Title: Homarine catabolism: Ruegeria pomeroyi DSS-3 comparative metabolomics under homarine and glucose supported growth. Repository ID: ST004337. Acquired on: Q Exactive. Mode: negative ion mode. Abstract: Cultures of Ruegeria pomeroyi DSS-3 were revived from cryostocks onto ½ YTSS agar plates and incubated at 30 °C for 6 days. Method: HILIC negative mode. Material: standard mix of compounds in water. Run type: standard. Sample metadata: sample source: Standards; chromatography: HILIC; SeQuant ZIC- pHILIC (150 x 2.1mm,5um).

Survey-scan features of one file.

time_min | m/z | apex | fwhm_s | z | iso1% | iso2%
13.21 | 246.9297 | 5.5e4 | 31 | - | - | -
13.21 | 183.0670 | 5.4e4 | 8 | - | - | -
13.21 | 108.0385 | 5.3e4 | 61 | - | - | -
13.21 | 133.0590 | 5.2e4 | 65 | - | - | -
13.21 | 203.0935 | 5.0e4 | 15 | - | - | -
13.21 | 112.0392 | 4.8e4 | 11 | - | - | -
13.21 | 174.0665 | 4.5e4 | 9 | - | - | -
13.21 | 61.0268 | 4.3e4 | 34 | - | - | -
13.21 | 61.0141 | 4.2e4 | 11 | - | - | -
13.21 | 156.0558 | 3.9e4 | 17 | - | - | -
13.23 | 235.9532 | 4.2e4 | 19 | - | - | -
13.24 | 214.0805 | 1.1e5 | 24 | - | - | -
13.24 | 609.0001 | 6.5e4 | 11 | - | - | -
13.28 | 226.8262 | 3.7e4 | 13 | - | - | -
13.31 | 61.0263 | 4.6e4 | 44 | - | - | -
13.32 | 587.0182 | 7.0e4 | 13 | - | - | -
13.32 | 161.0824 | 3.7e4 | 19 | - | - | -
13.34 | 191.0933 | 4.9e4 | 41 | - | - | -
13.34 | 230.8967 | 3.9e4 | 10 | - | - | -
13.35 | 216.0886 | 6.8e4 | 10 | - | - | -
13.35 | 98.0348 | 5.9e4 | 12 | - | - | -
13.35 | 239.1399 | 5.1e4 | 50 | - | - | -
13.35 | 225.0891 | 5.1e4 | 33 | - | - | -
13.35 | 76.9868 | 4.4e4 | 6 | - | - | -
13.37 | 134.0349 | 1.8e5 | 25 | - | - | -
13.37 | 111.0552 | 1.3e5 | 8 | - | - | -
13.37 | 200.0936 | 5.7e4 | 14 | - | - | -
13.37 | 146.0350 | 5.7e4 | 16 | - | - | -
13.37 | 135.0302 | 5.4e4 | 16 | - | - | -
13.37 | 178.0614 | 4.8e4 | 17 | - | - | -
13.39 | 214.0802 | 1.1e5 | 30 | - | - | -
13.39 | 100.0028 | 4.7e4 | 12 | - | - | -
13.39 | 68.9945 | 3.9e4 | 9 | - | - | -
13.40 | 61.0087 | 4.4e4 | 16 | - | - | -
13.40 | 228.0888 | 3.9e4 | 14 | - | - | -
13.40 | 156.0558 | 3.7e4 | 9 | - | - | -
13.42 | 154.9465 | 1.6e5 | 40 | - | - | -
13.42 | 61.0152 | 7.9e4 | 25 | - | - | -
13.42 | 276.9798 | 6.1e4 | 26 | - | - | -
13.42 | 208.9289 | 4.6e4 | 17 | - | - | -
13.42 | 146.0238 | 4.4e4 | 27 | - | - | -
13.42 | 129.0295 | 4.0e4 | 34 | - | - | -
13.44 | 221.0597 | 1.4e5 | 39 | - | - | -
13.44 | 226.9269 | 8.9e4 | 24 | - | - | -
13.44 | 116.0243 | 6.0e4 | 14 | - | - | -
13.44 | 266.9198 | 5.7e4 | 17 | - | - | -
13.44 | 183.0670 | 4.5e4 | 13 | - | - | -
13.44 | 89.0133 | 4.2e4 | 13 | - | - | -
13.45 | 152.9655 | 6.0e4 | 24 | - | - | -
13.47 | 71.0126 | 9.9e4 | 28 | - | - | -
13.50 | 175.0618 | 1.2e5 | 30 | - | - | -
13.50 | 119.0603 | 5.9e4 | 16 | - | - | -
13.53 | 363.0545 | 1.2e5 | 14 | - | - | -
13.54 | 110.0429 | 3.8e4 | 19 | - | - | -
13.56 | 402.0305 | 5.3e4 | 11 | - | - | -
13.56 | 67.0289 | 4.1e4 | 8 | - | - | -
13.58 | 180.5210 | 1.3e5 | 13 | - | - | -
13.58 | 123.9009 | 4.1e4 | 38 | - | - | -
13.58 | 278.9751 | 4.0e4 | 8 | - | - | -
13.59 | 384.0325 | 6.0e4 | 11 | - | - | -
13.59 | 151.9731 | 5.9e4 | 25 | - | - | -
13.59 | 157.0113 | 3.7e4 | 7 | - | - | -
13.62 | 112.9844 | 3.3e5 | 338 | - | - | -
13.64 | 187.9458 | 3.8e4 | 22 | - | - | -
13.65 | 220.9704 | 5.6e4 | 19 | - | - | -
13.65 | 84.9895 | 5.1e4 | 9 | - | - | -
13.65 | 284.9178 | 5.0e4 | 20 | - | - | -
13.67 | 95.9789 | 2.2e5 | 17 | - | - | -
13.67 | 168.9804 | 6.8e4 | 16 | - | - | -
13.67 | 61.0258 | 5.1e4 | 6 | - | - | -
13.67 | 82.0479 | 4.8e4 | 11 | - | - | -
13.67 | 128.0091 | 3.8e4 | 8 | - | - | -
13.69 | 129.0546 | 5.1e4 | 40 | - | - | -
13.69 | 68.9945 | 4.8e4 | 21 | - | - | -
13.70 | 61.0164 | 1.2e5 | 10 | - | - | -
13.70 | 216.0887 | 6.4e4 | 5 | - | - | -
13.70 | 151.0503 | 4.5e4 | 25 | - | - | -
13.72 | 149.0082 | 5.1e4 | 34 | - | - | -
13.72 | 99.0076 | 4.1e4 | 12 | - | - | -
13.73 | 743.0715 | 1.5e5 | 16 | - | - | -
13.73 | 61.0022 | 1.2e5 | 7 | - | - | -
13.73 | 112.0141 | 3.9e4 | 25 | - | - | -
13.75 | 93.0082 | 1.1e5 | 23 | - | - | -
13.75 | 164.0457 | 6.7e4 | 25 | - | - | -
13.75 | 310.0082 | 5.8e4 | 15 | - | - | -
13.75 | 158.0463 | 5.0e4 | 22 | - | - | -
13.75 | 193.0724 | 4.1e4 | 13 | - | - | -
13.75 | 221.1542 | 3.7e4 | 9 | - | - | -
13.76 | 263.4753 | 1.5e5 | 23 | - | - | -
13.78 | 190.9742 | 6.3e4 | 64 | - | - | -
13.78 | 744.0728 | 5.0e4 | 12 | - | - | -
13.80 | 309.5065 | 2.5e5 | 17 | - | - | -
13.80 | 764.0419 | 6.4e4 | 14 | - | - | -
13.80 | 183.0670 | 4.3e4 | 20 | - | - | -
13.80 | 160.0619 | 4.2e4 | 9 | - | - | -
13.81 | 136.0506 | 2.8e5 | 29 | - | - | -
13.81 | 120.0556 | 2.5e5 | 15 | - | - | -
13.81 | 163.0616 | 2.5e5 | 23 | - | - | -
13.81 | 121.0509 | 2.5e5 | 19 | - | - | -
13.81 | 130.0400 | 2.3e5 | 14 | - | - | -
13.81 | 171.0668 | 2.2e5 | 19 | - | - | -
13.81 | 123.0553 | 2.1e5 | 24 | - | - | -
13.81 | 118.0399 | 2.0e5 | 17 | - | - | -
13.81 | 159.0667 | 2.0e5 | 13 | - | - | -
13.81 | 157.0511 | 2.0e5 | 19 | - | - | -
13.81 | 186.0778 | 1.5e5 | 15 | - | - | -
13.81 | 162.0665 | 1.4e5 | 19 | - | - | -
13.81 | 175.0618 | 1.4e5 | 22 | - | - | -
13.81 | 189.0775 | 1.1e5 | 14 | - | - | -
13.81 | 90.0085 | 1.1e5 | 9 | - | - | -
13.81 | 214.0801 | 9.9e4 | 38 | - | - | -
13.81 | 173.0824 | 9.8e4 | 26 | - | - | -
13.81 | 144.0557 | 9.4e4 | 26 | - | - | -
13.81 | 187.0618 | 8.7e4 | 18 | - | - | -
13.81 | 202.0729 | 8.6e4 | 14 | - | - | -
13.81 | 198.0779 | 8.0e4 | 29 | - | - | -
13.81 | 172.0621 | 7.3e4 | 27 | - | - | -
13.81 | 160.0507 | 7.2e4 | 14 | - | - | -
13.81 | 184.0622 | 6.7e4 | 8 | - | - | -
13.81 | 150.0299 | 5.6e4 | 15 | - | - | -
13.81 | 158.0715 | 5.5e4 | 7 | - | - | -
13.81 | 89.0133 | 5.1e4 | 26 | - | - | -
13.81 | 135.0666 | 4.5e4 | 14 | - | - | -
13.81 | 200.0937 | 4.3e4 | 23 | - | - | -
13.81 | 161.0824 | 4.2e4 | 23 | - | - | -
13.81 | 256.9465 | 3.9e4 | 12 | - | - | -
13.81 | 243.0998 | 3.8e4 | 11 | - | - | -
13.83 | 131.0353 | 2.7e5 | 14 | - | - | -
13.83 | 161.0460 | 8.0e4 | 12 | - | - | -
13.83 | 146.0350 | 7.2e4 | 17 | - | - | -
13.83 | 165.0773 | 6.5e4 | 20 | - | - | -
13.83 | 123.0189 | 5.2e4 | 14 | - | - | -
13.83 | 119.0603 | 5.1e4 | 21 | - | - | -
13.83 | 338.0665 | 4.9e4 | 15 | - | - | -
13.83 | 185.0823 | 4.8e4 | 25 | - | - | -
13.83 | 210.0782 | 4.7e4 | 19 | - | - | -
13.83 | 155.0353 | 4.3e4 | 8 | - | - | -
13.84 | 96.9589 | 3.6e5 | 13 | - | - | -
13.84 | 527.9577 | 1.9e5 | 25 | 1 | 25 | 21
13.84 | 325.5196 | 4.6e4 | 7 | - | - | -
13.84 | 264.4744 | 3.8e4 | 7 | - | - | -
13.86 | 198.9555 | 5.3e4 | 19 | - | - | -
13.86 | 205.0725 | 4.1e4 | 20 | - | - | -
13.87 | 132.9833 | 2.1e5 | 81 | - | - | -
13.87 | 246.9298 | 4.6e4 | 12 | - | - | -
13.87 | 206.9520 | 3.7e4 | 15 | - | - | -
13.89 | 134.0462 | 7.2e4 | 18 | - | - | -
13.90 | 173.0460 | 6.5e4 | 24 | - | - | -
13.90 | 505.9884 | 5.9e4 | 14 | - | - | -
13.90 | 139.0503 | 5.3e4 | 29 | - | - | -
13.90 | 135.0301 | 4.4e4 | 9 | - | - | -
13.92 | 135.0554 | 5.8e4 | 22 | - | - | -
13.92 | 201.0775 | 5.6e4 | 5 | - | - | -
13.94 | 136.9389 | 8.7e4 | 6 | - | - | -
13.94 | 204.0886 | 3.8e4 | 17 | - | - | -
13.95 | 107.0370 | 3.7e4 | 16 | - | - | -
13.98 | 96.9684 | 6.3e4 | 7 | - | - | -
13.98 | 194.9053 | 4.7e4 | 17 | - | - | -
13.98 | 194.9303 | 3.8e4 | 4 | - | - | -
14.03 | 101.0232 | 2.0e5 | 218 | - | - | -
14.03 | 78.9578 | 5.2e4 | 9 | - | - | -
14.03 | 115.0057 | 4.4e4 | 49 | - | - | -
14.05 | 148.0507 | 3.3e5 | 8 | - | - | -
14.05 | 120.0555 | 2.6e5 | 6 | - | - | -
14.05 | 95.0239 | 1.8e5 | 23 | - | - | -
14.05 | 66.0085 | 1.8e5 | 5 | - | - | -
14.05 | 84.0078 | 1.3e5 | 30 | - | - | -
14.05 | 134.0713 | 7.1e4 | 35 | - | - | -
14.05 | 84.0191 | 6.9e4 | 29 | - | - | -
14.05 | 162.0777 | 5.2e4 | 21 | - | - | -
14.05 | 94.0286 | 5.2e4 | 5 | - | - | -
14.06 | 92.0242 | 3.4e5 | 5 | - | - | -
14.06 | 65.0132 | 3.1e5 | 13 | - | - | -
14.06 | 107.0239 | 1.5e5 | 27 | - | - | -
14.06 | 114.0184 | 1.1e5 | 13 | - | - | -
14.08 | 95.9789 | 2.3e5 | 72 | - | - | -
14.08 | 184.9849 | 1.8e5 | 21 | - | - | -
14.08 | 61.0359 | 9.6e4 | 14 | - | - | -
14.08 | 336.8461 | 6.4e4 | 8 | - | - | -
14.09 | 96.9752 | 2.3e5 | 7 | - | - | -
14.09 | 87.0439 | 1.9e5 | 94 | - | - | -
14.09 | 61.0167 | 1.6e5 | 7 | - | - | -
14.09 | 101.0596 | 1.5e5 | 139 | - | - | -
14.11 | 115.0753 | 1.6e5 | 55 | - | - | -
14.13 | 344.0400 | 3.6e5 | 16 | - | - | -
14.13 | 139.9730 | 3.0e5 | 15 | - | - | -
14.13 | 61.9980 | 1.2e5 | 32 | - | - | -
14.13 | 270.9253 | 4.5e4 | 7 | - | - | -
14.14 | 282.9530 | 9.8e4 | 21 | - | - | -
14.14 | 333.0287 | 6.9e4 | 7 | - | - | -
14.14 | 87.0187 | 6.3e4 | 13 | - | - | -
14.14 | 134.9149 | 5.7e4 | 35 | - | - | -
14.14 | 743.0721 | 5.6e4 | 8 | - | - | -
14.14 | 305.5702 | 5.6e4 | 8 | - | - | -
14.16 | 105.0446 | 2.9e5 | 5 | - | - | -
14.16 | 131.0353 | 2.7e5 | 6 | - | - | -
14.16 | 118.0399 | 2.4e5 | 7 | - | - | -
14.16 | 121.0396 | 2.0e5 | 4 | - | - | -
14.16 | 667.0648 | 1.4e5 | 15 | - | - | -
14.16 | 613.1409 | 1.1e5 | 6 | - | - | -
